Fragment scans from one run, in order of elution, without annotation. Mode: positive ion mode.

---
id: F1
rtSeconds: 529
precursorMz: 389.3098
ions:
- [333.126, 999]
- [330.221, 529]
- [312.254, 299]
- [332.143, 266]
- [145.048, 216]
- [329.222, 203]
- [85.042, 167]
- [371.240, 155]
- [344.170, 131]
- [311.147, 77]
- [343.310, 76]
- [331.242, 71]
- [372.233, 66]
- [209.135, 58]
- [146.045, 58]
- [210.179, 50]
- [228.249, 46]
- [191.208, 43]
- [86.061, 42]
- [227.129, 38]
- [192.203, 30]
- [103.068, 30]
- [313.307, 25]
- [256.128, 20]
- [221.065, 18]
- [163.116, 17]
- [326.242, 13]
- [357.250, 13]
- [122.944, 12]
- [111.076, 12]

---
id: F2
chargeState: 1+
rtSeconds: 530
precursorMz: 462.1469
ions:
- [445.114, 999]
- [444.289, 159]
- [399.264, 118]
- [417.177, 87]
- [406.141, 87]
- [407.131, 49]
- [387.200, 47]
- [381.180, 45]
- [426.840, 27]
- [341.165, 20]
- [401.911, 19]
- [365.378, 17]
- [122.994, 16]
- [404.119, 16]
- [452.952, 16]
- [99.112, 15]
- [446.219, 15]
- [405.192, 14]
- [100.114, 14]
- [396.016, 14]
- [429.117, 14]
- [345.227, 13]
- [359.372, 13]
- [388.320, 13]
- [450.536, 12]
- [418.070, 12]
- [408.090, 11]
- [260.213, 11]
- [302.999, 10]

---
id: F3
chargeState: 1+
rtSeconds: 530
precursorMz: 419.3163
ions:
- [245.094, 999]
- [149.023, 557]
- [189.031, 549]
- [301.159, 78]
- [221.233, 62]
- [405.236, 53]
- [359.423, 48]

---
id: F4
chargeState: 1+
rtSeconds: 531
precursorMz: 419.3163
ions:
- [275.097, 999]
- [127.143, 504]
- [301.140, 501]
- [293.182, 334]
- [401.226, 300]
- [265.264, 126]
- [374.196, 118]
- [245.129, 110]
- [149.033, 105]
- [402.107, 97]
- [383.155, 78]
- [356.327, 75]
- [355.232, 67]
- [363.203, 54]
- [410.724, 50]
- [359.039, 45]
- [371.356, 44]
- [333.096, 32]
- [293.903, 31]
- [298.269, 30]
- [403.223, 25]
- [359.903, 24]
- [127.940, 23]
- [376.918, 22]
- [283.157, 21]
- [373.378, 21]
- [99.098, 21]
- [285.252, 21]
- [328.182, 20]
- [242.074, 20]
- [361.313, 20]
- [384.060, 19]
- [277.188, 19]
- [155.048, 19]
- [113.024, 18]
- [352.938, 17]

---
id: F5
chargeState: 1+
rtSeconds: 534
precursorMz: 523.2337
ions:
- [465.133, 999]
- [504.372, 188]
- [505.357, 145]
- [463.197, 77]
- [447.074, 76]
- [391.370, 49]
- [465.935, 49]
- [478.117, 46]
- [346.371, 34]
- [512.435, 29]
- [385.353, 28]
- [409.262, 26]
- [164.919, 26]
- [279.226, 25]
- [345.165, 24]
- [460.270, 23]
- [425.285, 23]
- [467.217, 23]
- [282.115, 23]
- [487.264, 21]
- [479.040, 19]
- [514.517, 19]
- [491.148, 19]
- [488.268, 19]
- [506.352, 18]
- [463.916, 18]
- [424.193, 17]
- [195.075, 16]
- [231.044, 16]
- [376.088, 15]
- [141.029, 15]
- [413.014, 15]
- [252.183, 14]
- [431.362, 14]
- [477.366, 14]
- [420.373, 13]

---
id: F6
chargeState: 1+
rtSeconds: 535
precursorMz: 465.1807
ions:
- [433.145, 999]
- [387.188, 618]
- [409.111, 202]
- [331.090, 34]
- [433.968, 21]
- [448.121, 18]
- [377.184, 17]
- [447.208, 15]
- [386.471, 13]

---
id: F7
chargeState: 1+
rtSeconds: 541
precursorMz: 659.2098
ions:
- [194.992, 999]
- [465.234, 331]
- [641.279, 306]
- [642.408, 173]
- [561.490, 163]
- [623.013, 135]
- [615.183, 110]
- [555.372, 106]
- [403.349, 104]
- [578.500, 96]
- [613.484, 93]
- [243.126, 91]
- [596.314, 85]
- [616.711, 84]
- [568.303, 76]
- [291.152, 72]
- [468.327, 66]
- [614.419, 65]
- [620.530, 63]
- [456.837, 56]
- [397.246, 52]
- [557.541, 47]
- [601.396, 46]
- [425.294, 46]
- [261.217, 45]
- [579.372, 42]
- [523.275, 40]
- [600.497, 37]
- [307.126, 36]
- [156.104, 36]
- [474.247, 35]
- [526.169, 35]
- [529.360, 35]
- [517.771, 34]
- [597.607, 33]
- [571.402, 33]

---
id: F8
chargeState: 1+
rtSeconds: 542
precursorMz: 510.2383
ions:
- [433.154, 999]
- [465.181, 732]
- [387.194, 705]
- [331.131, 473]
- [409.118, 185]
- [377.092, 183]
- [369.183, 75]
- [447.169, 25]
- [313.122, 19]
- [321.030, 16]
- [184.074, 15]
- [100.112, 12]
- [179.047, 10]
- [283.108, 10]

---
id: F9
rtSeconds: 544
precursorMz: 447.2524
ions:
- [431.084, 999]
- [289.067, 856]
- [141.050, 688]
- [273.202, 529]
- [429.226, 357]
- [307.105, 210]
- [85.113, 185]
- [384.268, 78]
- [149.030, 64]
- [430.102, 57]
- [387.303, 52]
- [273.827, 50]
- [391.174, 46]
- [287.345, 41]
- [388.440, 39]
- [289.691, 36]
- [402.332, 34]
- [350.294, 34]
- [438.433, 33]
- [412.336, 28]
- [157.148, 27]
- [411.277, 25]
- [367.277, 25]
- [348.421, 23]
- [389.251, 22]
- [338.364, 22]
- [431.715, 19]
- [298.151, 18]
- [384.982, 18]
- [324.968, 18]
- [256.170, 17]
- [165.111, 17]
- [321.325, 15]
- [293.198, 15]
- [167.108, 15]
- [359.326, 14]

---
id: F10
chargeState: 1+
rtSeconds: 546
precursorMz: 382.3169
ions:
- [103.058, 999]
- [175.115, 576]
- [364.279, 357]
- [337.253, 286]
- [365.322, 169]
- [347.331, 55]
- [319.296, 41]
- [325.153, 40]
- [322.325, 37]
- [353.160, 35]
- [327.195, 30]
- [367.236, 28]
- [301.171, 27]
- [346.327, 27]
- [350.280, 23]
- [310.149, 23]
- [222.188, 23]
- [352.066, 22]
- [334.944, 21]
- [323.076, 21]
- [312.275, 20]
- [284.193, 20]
- [304.375, 19]
- [123.101, 19]
- [279.028, 17]
- [308.274, 17]
- [323.774, 16]
- [228.078, 16]
- [316.153, 14]
- [109.021, 14]
- [355.191, 14]
- [198.251, 13]
- [258.218, 13]
- [277.231, 12]
- [250.299, 12]
- [335.775, 12]

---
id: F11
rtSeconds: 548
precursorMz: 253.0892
ions:
- [235.164, 999]
- [210.989, 466]
- [217.263, 196]
- [195.073, 195]
- [236.164, 157]
- [197.173, 155]
- [59.033, 120]
- [135.136, 115]
- [193.201, 113]
- [225.213, 81]
- [151.097, 81]
- [127.073, 61]
- [169.065, 56]
- [165.147, 53]
- [125.142, 42]
- [147.125, 37]
- [181.214, 35]
- [179.187, 33]
- [163.212, 30]
- [159.178, 30]
- [183.208, 29]
- [141.154, 25]
- [123.980, 17]
- [170.190, 17]
- [211.993, 15]
- [175.120, 13]
- [121.114, 11]

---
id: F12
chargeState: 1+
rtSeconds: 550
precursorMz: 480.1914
ions:
- [463.155, 999]
- [435.275, 221]
- [462.284, 195]
- [350.189, 73]
- [417.238, 67]
- [420.074, 44]
- [434.358, 41]
- [444.148, 32]
- [141.041, 28]
- [357.214, 28]
- [471.845, 27]
- [348.260, 26]
- [359.285, 25]
- [448.474, 21]
- [213.085, 21]
- [425.182, 20]
- [393.325, 19]
- [406.201, 19]
- [143.110, 19]
- [181.120, 19]
- [438.852, 17]
- [372.909, 17]
- [155.076, 17]
- [389.315, 15]
- [235.084, 15]
- [292.286, 15]
- [421.725, 15]
- [339.226, 14]
- [192.154, 14]
- [206.869, 13]
- [409.267, 13]
- [365.192, 13]
- [351.250, 13]
- [290.115, 12]
- [449.836, 12]
- [279.085, 12]

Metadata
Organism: Mus musculus
Acquired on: LTQ Orbitrap Velos Pro
Sample: method: lipidomics LC-MS/MS positive mode, LTQ Orbitrap Velos Pro; material: lung; time: 2 days
Data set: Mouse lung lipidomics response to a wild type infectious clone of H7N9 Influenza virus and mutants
